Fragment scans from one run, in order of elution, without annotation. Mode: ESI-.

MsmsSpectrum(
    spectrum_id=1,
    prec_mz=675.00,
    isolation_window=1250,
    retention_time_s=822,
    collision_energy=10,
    mass_to_charge=[96.97, 112.99, 119.06, 169.00, 174.96, 183.02, 184.02, 218.99, 309.18, 311.18, 325.19, 326.20, 339.21, 368.99],
    I=[0.14, 0.19, 0.14, 0.55, 0.19, 1.00, 0.19, 0.17, 0.17, 0.37, 0.96, 0.21, 0.41, 0.73]
)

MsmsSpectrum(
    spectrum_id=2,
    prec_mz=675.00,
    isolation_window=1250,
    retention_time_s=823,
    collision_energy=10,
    mass_to_charge=[112.99, 119.06, 169.00, 174.96, 183.02, 184.02, 218.99, 297.16, 309.18, 311.18, 325.19, 326.20, 339.21, 368.99],
    I=[0.18, 0.15, 0.56, 0.19, 1.00, 0.19, 0.17, 0.15, 0.18, 0.38, 1.00, 0.21, 0.42, 0.75]
)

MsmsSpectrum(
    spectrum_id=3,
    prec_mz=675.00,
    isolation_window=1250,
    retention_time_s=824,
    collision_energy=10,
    mass_to_charge=[96.97, 112.99, 119.06, 169.00, 174.96, 183.02, 184.02, 218.99, 309.18, 311.18, 325.19, 326.20, 339.21, 368.99],
    I=[0.15, 0.18, 0.14, 0.55, 0.18, 1.00, 0.19, 0.18, 0.20, 0.37, 0.97, 0.22, 0.41, 0.75]
)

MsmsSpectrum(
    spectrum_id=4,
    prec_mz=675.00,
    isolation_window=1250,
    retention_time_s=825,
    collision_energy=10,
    mass_to_charge=[96.97, 112.99, 169.00, 174.96, 183.02, 184.02, 218.99, 309.18, 311.18, 325.19, 326.20, 339.21, 368.99, 412.98],
    I=[0.16, 0.20, 0.61, 0.19, 1.00, 0.20, 0.19, 0.22, 0.38, 1.00, 0.22, 0.44, 0.84, 0.16]
)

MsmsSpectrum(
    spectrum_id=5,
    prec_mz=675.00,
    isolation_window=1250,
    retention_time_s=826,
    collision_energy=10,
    mass_to_charge=[112.99, 119.06, 169.00, 174.96, 183.02, 184.02, 218.99, 309.18, 311.18, 325.19, 326.20, 339.21, 368.99, 412.98],
    I=[0.20, 0.15, 0.60, 0.19, 1.00, 0.19, 0.19, 0.23, 0.39, 0.98, 0.22, 0.44, 0.84, 0.16]
)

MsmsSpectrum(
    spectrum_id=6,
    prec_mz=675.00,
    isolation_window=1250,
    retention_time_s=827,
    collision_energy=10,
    mass_to_charge=[112.99, 119.06, 169.00, 174.96, 183.02, 184.02, 218.99, 297.16, 309.18, 311.18, 325.19, 326.20, 339.21, 368.99],
    I=[0.20, 0.15, 0.58, 0.19, 1.00, 0.19, 0.19, 0.15, 0.23, 0.37, 0.97, 0.21, 0.46, 0.78]
)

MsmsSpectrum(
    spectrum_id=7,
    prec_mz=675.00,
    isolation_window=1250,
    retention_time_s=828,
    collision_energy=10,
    mass_to_charge=[112.99, 119.06, 169.00, 174.96, 183.02, 184.02, 218.99, 297.16, 309.18, 311.18, 325.19, 326.20, 339.21, 368.99],
    I=[0.20, 0.16, 0.59, 0.19, 1.00, 0.19, 0.18, 0.16, 0.25, 0.37, 0.94, 0.22, 0.46, 0.78]
)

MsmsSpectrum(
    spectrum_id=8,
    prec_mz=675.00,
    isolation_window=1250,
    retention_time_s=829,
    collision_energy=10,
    mass_to_charge=[96.97, 112.99, 169.00, 174.96, 183.02, 184.02, 218.99, 297.16, 309.18, 311.18, 325.19, 326.20, 339.21, 368.99],
    I=[0.15, 0.21, 0.60, 0.20, 1.00, 0.20, 0.18, 0.16, 0.27, 0.37, 0.97, 0.21, 0.47, 0.79]
)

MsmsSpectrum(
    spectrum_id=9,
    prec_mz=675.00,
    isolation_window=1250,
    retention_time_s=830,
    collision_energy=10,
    mass_to_charge=[96.97, 112.99, 169.00, 174.96, 183.02, 184.02, 218.99, 297.16, 309.18, 311.18, 325.19, 326.20, 339.21, 368.99],
    I=[0.15, 0.20, 0.58, 0.19, 1.00, 0.19, 0.19, 0.16, 0.28, 0.37, 0.95, 0.21, 0.46, 0.79]
)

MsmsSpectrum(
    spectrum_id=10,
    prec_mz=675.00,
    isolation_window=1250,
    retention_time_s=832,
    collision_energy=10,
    mass_to_charge=[112.99, 119.06, 169.00, 174.96, 183.02, 184.02, 218.99, 297.16, 309.18, 311.18, 325.19, 326.20, 339.21, 368.99],
    I=[0.20, 0.15, 0.60, 0.20, 1.00, 0.19, 0.19, 0.16, 0.29, 0.37, 0.95, 0.21, 0.46, 0.78]
)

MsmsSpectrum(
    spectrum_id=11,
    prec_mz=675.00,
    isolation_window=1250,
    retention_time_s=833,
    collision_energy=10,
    mass_to_charge=[112.99, 119.06, 169.00, 174.96, 183.02, 184.02, 218.99, 297.16, 309.18, 311.18, 325.19, 326.20, 339.21, 368.99],
    I=[0.21, 0.16, 0.61, 0.19, 1.00, 0.19, 0.19, 0.16, 0.31, 0.36, 0.96, 0.21, 0.47, 0.79]
)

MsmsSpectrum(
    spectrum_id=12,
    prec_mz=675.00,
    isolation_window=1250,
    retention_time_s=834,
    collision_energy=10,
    mass_to_charge=[112.99, 119.06, 169.00, 174.96, 183.02, 184.02, 218.99, 297.16, 309.18, 311.18, 325.19, 326.20, 339.21, 368.99],
    I=[0.21, 0.15, 0.60, 0.20, 1.00, 0.19, 0.19, 0.16, 0.31, 0.38, 0.95, 0.21, 0.48, 0.79]
)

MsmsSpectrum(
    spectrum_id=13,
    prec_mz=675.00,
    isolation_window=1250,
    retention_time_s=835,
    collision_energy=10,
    mass_to_charge=[112.99, 119.06, 169.00, 174.96, 183.02, 184.02, 218.99, 297.16, 309.18, 311.18, 325.20, 326.20, 339.21, 368.99],
    I=[0.21, 0.15, 0.58, 0.20, 1.00, 0.19, 0.19, 0.17, 0.33, 0.36, 0.92, 0.20, 0.46, 0.79]
)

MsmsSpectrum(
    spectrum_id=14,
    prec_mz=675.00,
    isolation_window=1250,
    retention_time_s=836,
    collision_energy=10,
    mass_to_charge=[96.97, 112.99, 169.00, 174.96, 183.02, 184.02, 218.99, 297.16, 309.18, 311.18, 325.19, 326.20, 339.21, 368.99],
    I=[0.14, 0.22, 0.61, 0.21, 1.00, 0.19, 0.19, 0.16, 0.33, 0.37, 0.95, 0.20, 0.47, 0.79]
)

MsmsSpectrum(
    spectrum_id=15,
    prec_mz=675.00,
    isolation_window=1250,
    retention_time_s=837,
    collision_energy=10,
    mass_to_charge=[112.99, 119.06, 169.00, 174.96, 183.02, 184.02, 218.99, 297.16, 309.18, 311.18, 325.20, 326.20, 339.21, 368.99],
    I=[0.23, 0.15, 0.61, 0.20, 1.00, 0.19, 0.19, 0.17, 0.33, 0.38, 0.95, 0.20, 0.47, 0.81]
)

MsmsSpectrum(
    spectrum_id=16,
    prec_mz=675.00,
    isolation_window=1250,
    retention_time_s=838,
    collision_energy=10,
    mass_to_charge=[112.99, 119.06, 169.00, 174.96, 183.02, 184.02, 218.99, 297.16, 309.18, 311.18, 325.20, 326.20, 339.21, 368.99],
    I=[0.23, 0.15, 0.60, 0.20, 1.00, 0.18, 0.19, 0.17, 0.34, 0.36, 0.93, 0.19, 0.48, 0.80]
)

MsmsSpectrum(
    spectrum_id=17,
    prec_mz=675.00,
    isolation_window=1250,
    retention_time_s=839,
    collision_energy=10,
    mass_to_charge=[112.99, 119.06, 169.00, 174.96, 183.02, 184.02, 218.99, 297.16, 309.18, 311.18, 325.19, 326.20, 339.21, 368.99],
    I=[0.22, 0.16, 0.63, 0.20, 1.00, 0.20, 0.20, 0.17, 0.35, 0.36, 0.92, 0.21, 0.48, 0.82]
)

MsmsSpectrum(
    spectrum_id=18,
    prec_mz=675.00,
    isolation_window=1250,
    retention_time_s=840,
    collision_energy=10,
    mass_to_charge=[96.97, 112.99, 169.00, 174.96, 183.02, 184.02, 218.99, 297.16, 309.18, 311.18, 325.19, 326.20, 339.21, 368.99],
    I=[0.16, 0.24, 0.72, 0.21, 1.00, 0.19, 0.22, 0.17, 0.36, 0.39, 0.93, 0.21, 0.49, 0.93]
)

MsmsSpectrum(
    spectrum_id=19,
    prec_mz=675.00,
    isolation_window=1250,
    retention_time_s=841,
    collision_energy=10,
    mass_to_charge=[112.99, 119.06, 169.00, 174.96, 183.02, 184.02, 218.99, 297.16, 309.18, 311.18, 325.19, 326.20, 339.21, 368.99],
    I=[0.21, 0.15, 0.69, 0.19, 1.00, 0.19, 0.22, 0.17, 0.32, 0.37, 0.88, 0.20, 0.45, 0.88]
)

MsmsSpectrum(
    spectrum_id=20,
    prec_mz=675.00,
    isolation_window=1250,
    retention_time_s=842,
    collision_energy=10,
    mass_to_charge=[112.99, 119.06, 169.00, 174.96, 183.02, 184.02, 218.99, 297.16, 309.18, 311.18, 325.19, 326.20, 339.21, 368.99],
    I=[0.23, 0.15, 0.75, 0.20, 1.00, 0.20, 0.23, 0.19, 0.35, 0.39, 0.93, 0.20, 0.49, 0.99]
)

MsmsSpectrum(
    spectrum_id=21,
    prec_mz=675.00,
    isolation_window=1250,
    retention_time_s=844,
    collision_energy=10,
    mass_to_charge=[112.99, 119.06, 169.00, 174.96, 183.02, 184.02, 218.99, 297.16, 309.18, 311.18, 325.19, 326.20, 339.21, 368.99],
    I=[0.23, 0.15, 0.69, 0.21, 1.00, 0.19, 0.21, 0.18, 0.33, 0.38, 0.89, 0.19, 0.47, 0.92]
)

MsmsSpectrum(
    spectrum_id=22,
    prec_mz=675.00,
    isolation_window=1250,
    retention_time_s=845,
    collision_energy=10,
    mass_to_charge=[112.99, 119.06, 169.00, 174.96, 183.02, 184.02, 218.99, 297.16, 309.18, 311.18, 325.19, 326.20, 339.21, 368.99],
    I=[0.24, 0.15, 0.67, 0.21, 1.00, 0.20, 0.21, 0.17, 0.32, 0.39, 0.90, 0.20, 0.47, 0.88]
)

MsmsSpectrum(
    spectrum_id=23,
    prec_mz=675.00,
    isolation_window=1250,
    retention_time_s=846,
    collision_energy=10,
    mass_to_charge=[112.99, 169.00, 174.96, 183.02, 184.02, 218.99, 250.15, 297.16, 309.18, 311.18, 325.19, 326.20, 339.21, 368.99],
    I=[0.24, 0.65, 0.21, 1.00, 0.19, 0.20, 0.20, 0.18, 0.31, 0.39, 0.88, 0.20, 0.47, 0.85]
)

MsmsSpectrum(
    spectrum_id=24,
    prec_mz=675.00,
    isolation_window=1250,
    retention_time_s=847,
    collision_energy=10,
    mass_to_charge=[112.99, 169.00, 174.96, 183.02, 184.02, 218.99, 250.15, 297.16, 309.18, 311.18, 325.19, 326.20, 339.21, 368.99],
    I=[0.23, 0.61, 0.21, 1.00, 0.19, 0.20, 0.42, 0.18, 0.29, 0.39, 0.86, 0.18, 0.46, 0.82]
)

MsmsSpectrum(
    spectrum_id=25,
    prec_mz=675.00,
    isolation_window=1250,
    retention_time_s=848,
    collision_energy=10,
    mass_to_charge=[112.99, 169.00, 174.96, 183.02, 184.02, 218.99, 250.15, 297.16, 309.18, 311.18, 325.19, 326.20, 339.21, 368.99],
    I=[0.24, 0.63, 0.20, 1.00, 0.19, 0.20, 0.36, 0.18, 0.28, 0.42, 0.87, 0.19, 0.46, 0.83]
)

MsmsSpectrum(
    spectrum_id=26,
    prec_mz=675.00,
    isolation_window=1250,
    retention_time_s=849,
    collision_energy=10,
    mass_to_charge=[112.99, 169.00, 174.96, 183.02, 184.02, 218.99, 250.15, 297.16, 309.18, 311.18, 325.19, 326.20, 339.21, 368.99],
    I=[0.24, 0.62, 0.21, 1.00, 0.18, 0.20, 0.17, 0.18, 0.26, 0.42, 0.87, 0.19, 0.46, 0.83]
)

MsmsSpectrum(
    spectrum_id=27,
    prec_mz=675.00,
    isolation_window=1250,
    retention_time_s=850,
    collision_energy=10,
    mass_to_charge=[112.99, 119.06, 169.00, 174.96, 183.02, 184.02, 218.99, 297.16, 309.18, 311.18, 325.19, 326.20, 339.21, 368.99],
    I=[0.23, 0.15, 0.62, 0.21, 1.00, 0.18, 0.20, 0.19, 0.25, 0.43, 0.86, 0.19, 0.45, 0.81]
)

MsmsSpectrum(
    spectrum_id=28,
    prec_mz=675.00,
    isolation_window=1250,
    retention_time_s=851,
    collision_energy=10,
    mass_to_charge=[112.99, 119.06, 169.00, 174.96, 183.02, 184.02, 218.99, 297.16, 309.18, 311.18, 325.20, 326.20, 339.21, 368.99],
    I=[0.24, 0.15, 0.62, 0.22, 1.00, 0.18, 0.20, 0.19, 0.25, 0.45, 0.86, 0.19, 0.46, 0.84]
)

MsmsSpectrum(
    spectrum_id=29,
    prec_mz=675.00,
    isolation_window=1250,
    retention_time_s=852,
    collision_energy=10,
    mass_to_charge=[112.99, 119.06, 169.00, 174.96, 183.02, 184.02, 218.99, 297.16, 309.18, 311.18, 325.19, 326.20, 339.21, 368.99],
    I=[0.24, 0.15, 0.62, 0.21, 1.00, 0.18, 0.20, 0.19, 0.23, 0.46, 0.86, 0.19, 0.45, 0.82]
)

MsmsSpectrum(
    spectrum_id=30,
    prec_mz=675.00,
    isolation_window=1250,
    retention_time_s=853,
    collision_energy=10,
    mass_to_charge=[112.99, 119.06, 169.00, 174.96, 183.02, 184.02, 218.99, 297.16, 309.18, 311.18, 325.19, 326.20, 339.21, 368.99],
    I=[0.24, 0.15, 0.61, 0.21, 1.00, 0.18, 0.20, 0.19, 0.21, 0.48, 0.83, 0.18, 0.44, 0.82]
)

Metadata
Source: Homo sapiens
Instrument: Waters Xevo-G2-S
Preparation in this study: Cells quenched in liquid nitrogen, extracted with 80% methanol, dried, reconstituted; UPLC HSS T3 column, Xevo G2-S QTOF, ESI positive and negative, MSE data-independent acquisition.
Study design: T cells from a healthy donor were either left untransduced or transduced with a PTPRD-based CAR, then expanded for 9 days. Intracellular metabolites were profiled by untargeted LC-MS to compare the metabolism of CAR T-cells with untransduced T-cells.
Clinical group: healthy donor
Medium: TexMACS with IL-7, IL-15 and 3% human serum
Genotype: untransduced (no CAR)
Material: T cells
Extract: 80% methanol
Title: Metabolomic analysis of CAR T-cells and untransduced T-cells from healthy donor
